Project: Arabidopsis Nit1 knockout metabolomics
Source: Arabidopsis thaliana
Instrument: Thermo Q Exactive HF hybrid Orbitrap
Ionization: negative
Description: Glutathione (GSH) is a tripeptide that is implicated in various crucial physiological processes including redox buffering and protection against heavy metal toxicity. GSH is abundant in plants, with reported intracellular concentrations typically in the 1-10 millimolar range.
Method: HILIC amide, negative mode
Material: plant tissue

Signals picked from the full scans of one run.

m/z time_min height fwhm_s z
98.943 0.79 3.3e5 2 -
134.894 0.79 3.2e5 5 -
100.926 0.79 3.2e5 2 -
100.963 0.79 3.1e5 2 -
100.941 0.79 3.1e5 2 -
202.899 0.79 3.1e5 2 -
82.953 0.79 2.8e5 2 -
121.003 0.79 2.7e5 2 -
219.926 0.79 2.6e5 2 -
98.955 0.79 2.5e5 2 -
100.949 0.79 2.5e5 2 -
98.942 0.79 2.5e5 2 -
352.781 0.79 2.4e5 2 -
261.788 0.79 2.3e5 2 -
157.862 0.79 2.2e5 2 -
220.887 0.80 2.3e6 3 -
247.957 0.80 6.8e5 2 -
98.967 0.80 5.2e5 3 -
98.951 0.80 4.6e5 3 -
271.995 0.80 4.2e5 2 -
489.278 0.80 2.8e5 2 1
273.992 0.80 2.4e5 3 -
224.881 0.80 2.2e5 3 -
236.861 0.80 8.9e5 3 -
118.015 0.80 4.5e5 2 -
98.931 0.80 3.2e5 3 -
132.019 0.81 2.1e6 2 1
61.987 0.82 3.4e6 3 -
163.947 0.82 1.1e6 2 -
183.926 0.82 4.9e5 2 -
112.998 0.82 4.7e5 2 -
128.964 0.83 6.4e5 3 -
111.985 0.83 3.1e5 2 -
146.035 0.84 2.2e5 3 -
168.020 0.84 3.9e5 2 -
215.019 0.84 3.6e5 2 -
85.998 0.84 3.2e5 2 -
118.923 0.84 2.1e5 5 -
221.905 0.85 2.4e5 3 -
133.013 0.85 2.3e5 3 -
165.040 0.87 4.1e5 4 1
89.023 0.87 2.5e5 10 -
115.920 0.88 1.1e6 7 -
132.867 0.88 3.9e5 3 -
313.079 0.88 3.5e5 2 -
250.936 0.88 2.3e5 2 -
239.060 0.89 4.5e5 3 -
101.933 0.89 4.2e5 5 -
94.012 0.89 2.2e5 2 -
146.965 0.90 8.7e5 13 -
169.833 0.90 2.4e5 11 -
119.946 0.91 4.8e5 7 -
109.998 0.91 2.7e5 2 -
65.013 0.92 3.0e6 2 1
458.103 0.92 5.1e5 2 1
473.283 0.92 2.4e5 2 1
147.030 0.93 2.6e5 2 -
130.040 0.94 2.1e6 1 1
116.024 0.94 1.1e6 2 1
144.056 0.94 5.6e5 2 1
142.040 0.94 4.5e5 2 -
140.024 0.94 3.1e5 2 -
156.056 0.94 2.3e5 3 -
164.046 0.95 2.2e6 2 1
239.060 0.95 1.5e6 2 -
130.998 0.95 4.7e5 3 -
98.948 0.95 3.9e5 3 -
223.028 0.95 3.8e5 2 -
239.129 0.95 3.2e5 2 -
121.040 0.95 2.5e6 2 1
107.024 0.95 1.7e6 2 1
255.822 0.95 1.4e6 13 -
257.819 0.95 1.3e6 13 -
116.927 0.95 1.2e6 13 -
144.922 0.95 1.2e6 7 -
132.867 0.95 5.7e5 8 -
112.984 0.95 5.7e5 13 -
259.816 0.95 4.3e5 13 -
134.864 0.95 3.8e5 12 -
133.013 0.95 2.7e5 16 -
128.958 0.95 2.6e5 14 -
92.927 0.95 2.5e5 13 -
155.061 0.96 7.7e5 2 1
101.933 0.96 4.8e5 8 1
162.838 0.97 7.3e5 13 -
252.124 0.97 4.3e5 2 -
132.056 0.97 2.7e5 1 -
226.996 0.97 2.5e5 11 -
164.835 0.97 2.4e5 13 -
393.278 0.97 2.2e5 2 1
128.034 0.98 2.2e6 8 -
169.040 0.98 1.4e6 2 1
115.920 0.98 9.4e5 5 -
160.841 0.98 7.5e5 13 -
119.946 0.98 4.8e5 5 -
339.200 0.98 3.4e5 5 1
159.056 0.98 2.4e5 2 -
66.008 0.99 2.0e6 2 -
321.211 0.99 5.1e5 2 -
226.851 0.99 2.2e5 1 -
157.051 0.99 2.2e5 3 -
362.097 0.99 2.1e5 2 -
152.028 0.99 1.7e6 2 -
120.056 0.99 5.2e5 2 -
185.017 0.99 4.3e5 2 -
115.003 0.99 3.1e5 3 -
68.013 1.00 3.0e6 2 -
134.035 1.00 1.1e6 4 1
239.092 1.00 1.0e6 2 1
116.024 1.00 6.3e5 2 -
267.124 1.00 4.5e5 2 1
325.185 1.00 4.4e5 6 1
307.195 1.00 4.3e5 2 -
211.097 1.00 2.2e5 2 -
351.221 1.00 2.1e5 2 -
293.180 1.01 2.8e6 2 1
195.102 1.01 9.6e5 2 1
151.112 1.01 8.8e5 2 -
337.206 1.01 5.2e5 2 -
106.040 1.01 4.9e5 2 -
148.051 1.01 4.2e5 3 -
92.024 1.01 2.5e5 2 -
146.035 1.01 2.4e5 2 -
138.012 1.01 2.3e5 2 -
234.937 1.01 2.2e5 2 -
98.938 1.01 2.2e5 11 -
181.050 1.02 1.7e6 2 1
135.019 1.02 4.5e5 2 1
268.943 1.02 3.3e5 2 -
285.933 1.02 2.8e5 2 -
120.019 1.02 2.8e5 3 -
226.108 1.02 2.1e5 2 -
122.035 1.03 2.4e6 2 1
109.040 1.03 2.0e6 3 1
115.920 1.03 8.7e5 2 -
138.019 1.03 6.7e5 2 -
108.019 1.03 5.8e5 2 -
279.164 1.03 4.8e5 2 -
206.997 1.03 4.1e5 2 -
95.024 1.03 2.2e6 2 1
184.051 1.03 1.9e6 2 1
106.040 1.03 1.5e6 1 1
428.093 1.03 1.2e6 2 1
98.024 1.03 1.1e6 2 -
309.174 1.03 1.0e6 2 1
221.045 1.03 4.5e5 2 -
218.817 1.03 4.3e5 1 -
220.814 1.03 4.0e5 1 -
157.040 1.03 3.5e5 2 -
69.008 1.03 3.3e5 2 -
176.874 1.03 3.0e5 2 -
253.145 1.03 2.1e5 2 -
84.985 1.04 1.4e6 2 -
264.830 1.04 1.0e6 1 -
92.024 1.04 5.9e5 3 -
266.827 1.04 4.8e5 1 -
248.859 1.04 2.1e5 1 -
350.126 1.05 2.2e5 2 -
178.880 1.06 2.6e6 5 1
121.028 1.06 1.4e6 3 1
158.900 1.06 1.2e6 3 1
200.881 1.06 8.6e5 4 1
285.841 1.06 8.1e5 3 1
224.093 1.06 5.7e5 2 -
95.024 1.06 5.6e5 2 -
201.876 1.06 5.6e5 3 -
227.865 1.06 5.0e5 3 -
381.232 1.06 3.8e5 2 -
197.886 1.06 3.6e5 4 -
244.909 1.06 3.1e5 3 -
228.864 1.06 2.8e5 3 -
230.859 1.06 2.3e5 3 -
329.086 1.06 2.1e5 1 -
138.940 1.07 1.4e6 3 -
158.924 1.07 1.4e6 2 -
155.906 1.07 5.3e5 3 1
154.914 1.07 5.1e5 3 -
142.952 1.07 4.6e5 4 -
169.014 1.07 2.6e5 1 -
162.982 1.07 2.5e5 1 -
118.991 1.07 2.3e5 2 -
191.019 1.07 2.2e5 23 -
353.201 1.08 6.1e5 2 -
61.987 1.09 2.9e6 2 -
264.830 1.09 2.7e6 2 1
191.049 1.09 1.2e6 2 -
231.051 1.09 6.1e5 2 1
184.051 1.09 5.7e5 2 -
147.048 1.09 4.2e5 2 -
440.066 1.09 4.0e5 2 1
241.861 1.09 2.4e5 2 -
339.266 1.10 3.0e6 2 1
107.024 1.10 1.7e6 2 1
241.824 1.10 1.6e6 2 -
206.854 1.10 1.2e6 5 -
243.820 1.10 9.7e5 2 -
134.894 1.10 5.3e5 4 -
301.835 1.10 4.6e5 2 -
208.851 1.10 4.1e5 3 -
186.903 1.10 2.9e5 4 -
142.913 1.10 2.8e5 3 -
200.020 1.10 2.4e5 2 -
425.259 1.10 2.3e5 2 -
299.035 1.10 2.2e5 2 -
225.853 1.10 2.2e5 1 -
162.019 1.10 2.1e5 2 -
303.832 1.10 2.1e5 2 -
183.848 1.10 7.2e5 3 -
220.814 1.10 6.5e5 2 -
218.817 1.10 6.2e5 2 -
278.829 1.10 5.9e5 3 -
402.261 1.10 5.4e5 2 1
176.874 1.10 4.8e5 3 -
280.826 1.10 4.4e5 3 -
185.845 1.10 4.2e5 4 -
129.018 1.10 3.7e5 3 -
160.904 1.10 3.4e5 3 -
375.242 1.10 2.9e5 2 1
411.057 1.11 5.9e5 3 1
119.946 1.11 3.3e5 3 -
152.017 1.11 2.3e5 2 -
210.867 1.11 2.2e5 4 -
101.023 1.12 3.1e6 2 1
98.024 1.12 8.9e5 3 1
106.040 1.12 3.6e5 1 -
267.161 1.12 2.5e5 2 -
255.822 1.13 7.7e5 3 -
257.819 1.13 7.3e5 3 -
397.227 1.13 3.3e5 2 -
120.056 1.13 3.0e5 2 -
259.816 1.13 2.5e5 3 -
84.008 1.14 1.4e6 1 1
115.920 1.14 9.5e5 6 -
112.987 1.14 7.9e5 2 -
101.933 1.14 4.3e5 6 1
311.186 1.14 3.1e5 2 -
155.873 1.14 3.0e5 6 -
92.024 1.14 2.6e5 2 -
174.015 1.15 3.2e5 1 -
164.899 1.15 2.9e6 2 -
99.008 1.15 1.8e6 2 1
144.923 1.15 1.1e6 5 -
241.012 1.15 5.8e5 3 1
166.896 1.15 5.0e5 2 -
365.927 1.15 4.9e5 1 -
112.985 1.15 4.8e5 6 -
277.145 1.15 3.0e5 2 -
128.958 1.15 2.1e5 10 -
103.003 1.16 2.7e6 2 1
259.003 1.16 1.7e6 3 1
145.013 1.16 1.6e6 2 1
75.007 1.16 1.4e6 3 -
89.023 1.16 6.6e5 3 -
347.026 1.16 6.4e5 2 -
154.998 1.16 6.3e5 2 -
363.931 1.16 6.1e5 2 -
175.024 1.16 4.3e5 3 -
251.041 1.16 3.5e5 2 -
205.035 1.16 3.4e5 3 -
71.013 1.16 2.6e5 3 -
149.968 1.16 2.1e5 2 -
219.014 1.16 2.1e5 2 -
540.152 1.17 4.4e5 2 1
129.055 1.17 2.6e5 3 -
128.034 1.18 2.3e6 8 -
197.807 1.18 1.9e6 7 1
195.810 1.18 1.5e6 7 1
576.129 1.18 7.7e5 2 1
177.991 1.18 6.9e5 2 -
68.013 1.18 5.5e5 9 -
586.158 1.18 4.8e5 2 -
603.148 1.18 4.3e5 2 -
540.228 1.18 3.1e5 2 -
179.988 1.18 2.3e5 2 -
205.010 1.18 2.1e5 2 -
419.067 1.18 5.5e5 2 -
208.969 1.18 3.6e5 2 -
385.130 1.18 2.4e5 2 -
411.057 1.19 1.6e6 2 1
255.822 1.19 8.2e5 3 -
257.819 1.19 8.0e5 3 -
208.850 1.19 7.9e5 2 -
206.852 1.19 6.4e5 2 -
162.838 1.19 6.2e5 3 -
187.860 1.19 5.1e5 3 -
189.857 1.19 3.3e5 2 -
173.118 1.19 2.8e5 2 -
259.816 1.19 2.6e5 3 -
167.034 1.20 1.4e6 2 -
370.070 1.20 1.4e6 3 1
397.089 1.20 8.9e5 3 1
239.129 1.20 7.7e5 2 -
151.039 1.20 5.7e5 2 -
334.094 1.21 1.0e6 3 1
270.208 1.21 3.8e5 2 -
380.099 1.21 3.6e5 3 -
161.045 1.21 2.6e5 5 -
91.002 1.22 1.8e6 3 -
327.933 1.22 1.7e6 2 1
316.739 1.22 1.6e6 2 -
380.714 1.22 1.0e6 2 -
318.738 1.22 6.8e5 2 -
471.618 1.22 5.5e5 2 -
253.810 1.22 4.6e5 2 -
245.804 1.22 4.4e5 2 -
381.943 1.22 3.7e5 2 -
274.073 1.22 2.8e5 3 -
226.830 1.22 1.2e6 2 -
101.933 1.22 6.1e5 5 -
252.778 1.22 5.9e5 2 -
119.906 1.22 5.0e5 3 -
379.683 1.22 4.3e5 2 -
347.758 1.22 4.2e5 3 -
254.775 1.22 3.5e5 3 -
163.897 1.22 3.4e5 3 -
279.797 1.22 3.1e5 2 -
173.925 1.22 3.0e5 4 -
349.755 1.22 2.6e5 3 -
381.680 1.22 2.6e5 2 -
205.839 1.22 2.4e5 2 -
98.938 1.22 2.3e5 10 -
196.976 1.23 1.6e6 2 -
144.922 1.23 1.2e6 11 -
115.920 1.23 1.1e6 5 -
116.927 1.23 8.7e5 5 -
187.051 1.23 7.1e5 2 1
213.964 1.23 4.9e5 2 -
224.803 1.23 4.6e5 2 -
330.062 1.23 4.1e5 2 -
289.744 1.23 3.8e5 3 -
287.747 1.23 3.7e5 3 -
169.040 1.23 3.6e5 3 -
129.935 1.23 2.9e5 3 -
159.102 1.23 2.4e5 2 -
77.792 1.23 2.3e5 2 -
167.038 1.24 1.7e6 2 -
293.071 1.24 1.2e6 2 -
255.822 1.24 1.0e6 2 -
257.819 1.24 9.4e5 2 -
160.841 1.24 8.4e5 2 -
162.838 1.24 7.4e5 2 -
187.860 1.24 5.5e5 2 -
137.897 1.24 3.6e5 4 -
189.857 1.24 3.1e5 2 -
226.801 1.24 2.9e5 3 -
259.816 1.24 2.8e5 2 -
164.835 1.24 2.2e5 2 -
315.182 1.24 2.1e5 2 -
101.023 1.25 3.4e6 3 1
128.034 1.25 2.3e6 15 -
197.807 1.25 1.8e6 2 -
195.810 1.25 1.3e6 3 -
546.118 1.25 5.3e5 4 -
153.868 1.25 4.3e5 7 -
171.066 1.25 3.7e5 2 -
315.030 1.25 3.3e5 2 -
229.145 1.25 2.3e5 2 -
155.865 1.25 2.1e5 10 -
473.082 1.25 1.3e6 2 -
510.141 1.25 1.1e6 3 1
199.805 1.25 7.5e5 2 -
314.013 1.25 6.2e5 2 -
134.894 1.25 5.2e5 3 -
240.997 1.25 4.1e5 2 -
127.039 1.25 3.2e5 2 -
450.120 1.25 2.4e5 2 -
353.088 1.25 2.3e5 1 -
173.071 1.25 2.2e5 2 -
395.066 1.25 2.1e5 2 -
215.019 1.26 2.0e6 2 -
261.025 1.26 8.9e5 2 -
187.024 1.26 5.5e5 2 -
96.008 1.26 2.3e5 2 -
287.002 1.27 3.2e6 2 1
126.904 1.27 9.7e5 3 -
185.035 1.27 7.1e5 2 -
508.995 1.27 6.9e5 3 1
693.260 1.27 5.8e5 2 -
115.039 1.27 4.5e5 2 -
679.244 1.27 3.8e5 2 1
819.528 1.27 2.7e5 2 1
363.073 1.28 3.4e6 2 1
763.175 1.28 2.3e6 2 1
337.093 1.28 1.8e6 2 1
99.008 1.28 1.6e6 1 -
101.023 1.28 1.6e6 3 -
133.991 1.28 1.4e6 1 -
556.147 1.28 1.4e6 3 1
95.270 1.28 6.1e5 2 -
240.001 1.28 5.9e5 2 -
198.040 1.28 4.5e5 2 -
277.072 1.28 3.2e5 2 -
95.272 1.28 3.1e5 2 -
127.039 1.28 3.0e5 2 -
300.922 1.28 2.8e5 2 -
208.986 1.29 2.9e6 2 1
236.005 1.29 2.1e6 2 1
173.008 1.29 1.8e6 2 1
111.008 1.29 9.0e5 2 -
85.028 1.29 7.1e5 2 -
